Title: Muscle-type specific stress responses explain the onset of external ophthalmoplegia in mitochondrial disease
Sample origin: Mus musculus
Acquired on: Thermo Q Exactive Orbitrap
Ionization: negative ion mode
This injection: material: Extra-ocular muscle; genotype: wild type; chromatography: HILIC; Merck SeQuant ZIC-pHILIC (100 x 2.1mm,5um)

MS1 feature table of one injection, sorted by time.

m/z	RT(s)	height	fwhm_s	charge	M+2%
171.139	1143	1.7e5	10	-	-
86.025	1144	2.9e5	43	-	-
78.959	1144	2.1e5	31	-	-
60.942	1147	4.7e5	21	-	-
120.972	1150	2.9e5	32	-	-
156.013	1152	4.9e5	70	-	-
116.960	1152	1.8e5	17	-	-
213.078	1154	3.2e5	35	-	-
60.988	1155	1.4e6	7	-	-
91.029	1155	1.5e5	18	-	-
61.018	1156	2.7e5	25	-	-
199.170	1159	1.5e5	7	-	-
59.985	1160	2.4e5	45	-	-
227.201	1161	2.9e5	6	-	-
115.040	1162	3.3e5	100	-	-
78.959	1163	2.9e5	26	-	-
74.025	1163	2.6e5	14	-	-
143.071	1163	2.4e5	11	-	-
101.025	1163	2.2e5	23	-	-
152.927	1165	3.6e5	58	-	-
100.986	1167	2.4e5	5	-	-
128.035	1168	3.7e5	26	-	-
94.993	1169	7.8e5	108	-	-
60.999	1171	1.1e6	5	-	-
60.988	1173	1.5e6	7	-	-
102.056	1173	3.4e5	68	-	-
169.098	1174	1.6e5	14	-	-
96.970	1177	2.1e6	37	-	-
74.994	1179	7.0e5	30	-	-
136.949	1179	3.3e5	37	-	-
129.092	1179	2.2e5	21	-	-
284.267	1184	2.6e5	27	-	-
60.998	1185	1.3e6	4	-	-
60.997	1185	1.2e6	12	-	-
60.989	1185	1.2e6	8	-	-
103.015	1185	1.5e5	14	-	-
179.056	1187	2.5e5	41	-	-
60.998	1190	2.0e6	6	-	-
61.006	1191	4.8e6	6	-	-
120.972	1191	2.8e5	13	-	-
61.005	1194	1.5e6	7	-	-
101.025	1194	2.5e5	11	-	-
199.170	1194	1.7e5	11	-	-
60.988	1196	1.7e6	7	-	-
103.015	1198	1.8e5	7	-	-
74.025	1198	1.7e5	8	-	-
116.960	1200	1.9e5	10	-	-
284.267	1202	2.3e5	8	-	-
60.021	1204	2.4e5	86	-	-
128.035	1210	2.1e5	30	-	-
74.994	1211	6.0e5	87	-	-
100.986	1212	1.9e5	21	-	-
120.972	1213	3.4e5	60	-	-
96.970	1215	1.6e6	64	-	-
59.985	1218	2.6e5	13	-	-
213.078	1219	3.7e5	17	-	-
61.012	1222	3.6e5	7	-	-
90.972	1223	1.2e6	130	-	-
284.267	1223	1.8e5	19	-	-
152.927	1230	2.4e5	12	-	-
136.949	1230	2.0e5	14	-	-
91.649	1230	1.6e5	27	-	-
103.015	1233	2.0e5	10	-	-
134.961	1235	3.9e5	70	-	-
284.267	1237	2.2e5	15	-	-
213.078	1238	1.9e5	12	-	-
100.986	1242	2.4e5	12	-	-
152.927	1244	3.0e5	17	-	-
59.985	1248	3.8e5	35	-	-
148.962	1250	1.8e5	20	-	-
213.078	1255	2.7e5	12	-	-
60.981	1259	4.2e6	5	-	-
116.072	1263	3.1e5	33	-	-
102.056	1266	2.9e5	70	-	-
74.025	1267	3.3e5	19	-	-
128.035	1268	2.5e5	30	-	-
86.025	1268	2.1e5	6	-	-
100.986	1271	2.4e5	5	-	-
60.988	1272	2.1e6	8	-	-
60.997	1272	1.5e6	7	-	-
90.028	1273	6.1e5	104	-	-
129.092	1273	1.8e5	8	-	-
73.030	1275	1.8e5	12	-	-
101.025	1277	2.7e5	79	-	-
60.988	1280	2.0e6	13	-	-
60.021	1280	2.4e5	23	-	-
91.040	1284	7.6e5	136	-	-
213.078	1284	4.2e5	19	-	-
117.020	1285	3.1e5	20	-	-
129.092	1289	3.3e5	14	-	-
116.072	1289	3.2e5	36	-	-
205.160	1290	4.3e5	13	-	-
91.649	1290	1.8e5	24	-	-
61.988	1292	1.9e6	100	-	-
92.022	1297	2.2e5	23	-	-
75.009	1298	2.3e5	7	-	-
199.170	1303	2.4e5	16	-	-
59.985	1304	3.4e5	34	-	-
86.025	1306	2.6e5	12	-	-
191.020	1311	3.2e5	41	-	-
101.025	1315	2.2e5	16	-	-
115.040	1317	2.6e5	14	-	-
165.041	1318	2.6e5	11	-	-
169.098	1318	2.4e5	11	-	-
61.005	1320	2.1e6	6	-	-
100.947	1320	4.2e5	22	-	-
98.950	1322	1.0e6	24	-	-
75.009	1322	2.2e5	20	-	-
121.041	1324	4.0e5	73	-	-
199.170	1324	2.3e5	20	-	-
60.942	1327	5.6e5	12	-	-
72.009	1329	2.6e5	13	-	-
60.988	1334	1.2e6	11	-	-
61.012	1334	5.5e5	6	-	-
117.020	1334	3.7e5	14	-	-
73.030	1343	2.3e5	28	-	-
86.025	1343	2.2e5	12	-	-
91.649	1344	1.7e5	11	-	-
135.945	1345	7.1e5	47	-	-
60.981	1352	4.2e6	11	-	-
102.056	1352	3.9e5	11	-	-
117.020	1352	3.3e5	44	-	-
75.009	1352	2.1e5	8	-	-
60.989	1355	1.4e6	10	-	-
98.967	1357	2.1e5	17	-	-
60.021	1358	3.9e5	38	-	-
265.148	1358	3.1e5	24	-	-
165.041	1359	2.6e5	17	-	-
86.025	1359	2.1e5	13	-	-
60.988	1362	2.2e6	10	-	-
90.028	1362	3.0e5	17	-	-
171.139	1362	2.7e5	40	-	-
60.942	1364	6.0e5	42	-	-
61.057	1364	3.2e5	10	-	-
169.098	1364	2.6e5	17	-	-
129.092	1365	2.7e5	44	-	-
62.997	1368	3.2e5	18	-	-
137.941	1369	4.0e5	12	-	-
213.078	1370	3.0e5	16	-	-
199.170	1375	3.3e5	6	-	-
75.009	1375	2.2e5	14	-	-
61.006	1376	2.7e6	5	-	-
86.025	1377	2.3e5	8	-	-
90.028	1379	2.8e5	24	-	-
179.056	1379	2.2e5	17	-	-
59.014	1382	2.1e6	49	-	-
169.098	1383	2.2e5	10	-	-
59.996	1386	4.0e5	41	-	-
101.025	1386	1.9e5	6	-	-
60.990	1387	1.9e6	5	-	-
60.981	1391	3.7e6	10	-	-
199.170	1391	2.7e5	10	-	-
154.087	1391	2.6e5	18	-	-
74.025	1392	1.8e5	11	-	-
115.040	1393	3.0e5	44	-	-
87.045	1393	2.9e5	30	-	-
213.078	1393	2.5e5	16	-	-
116.072	1395	3.0e5	28	-	-
86.025	1397	2.6e5	12	-	-
117.020	1398	3.9e5	20	-	-
61.006	1399	4.6e6	7	-	-
59.997	1399	3.4e5	19	-	-
60.022	1400	2.8e5	13	-	-
154.087	1400	2.3e5	12	-	-
90.028	1404	2.8e5	11	-	-
265.147	1404	2.6e5	20	-	-
213.078	1407	2.2e5	8	-	-
75.009	1411	3.0e5	13	-	-
86.025	1411	2.8e5	12	-	-
101.025	1411	2.5e5	17	-	-
171.139	1415	2.4e5	12	-	-
91.649	1416	1.9e5	12	-	-
265.148	1418	2.2e5	11	-	-
60.981	1419	1.6e6	5	-	-
199.170	1419	2.9e5	24	-	-
213.078	1419	2.7e5	17	-	-
60.979	1421	1.4e6	10	-	-
116.072	1422	2.6e5	13	-	-
60.997	1424	1.4e6	13	-	-
60.988	1427	1.7e6	5	-	-
72.009	1427	2.9e5	22	-	-
59.997	1427	2.8e5	13	-	-
135.945	1430	3.3e5	17	-	-
60.022	1433	2.8e5	12	-	-
60.988	1434	1.8e6	10	-	-
60.999	1435	1.1e6	5	-	-
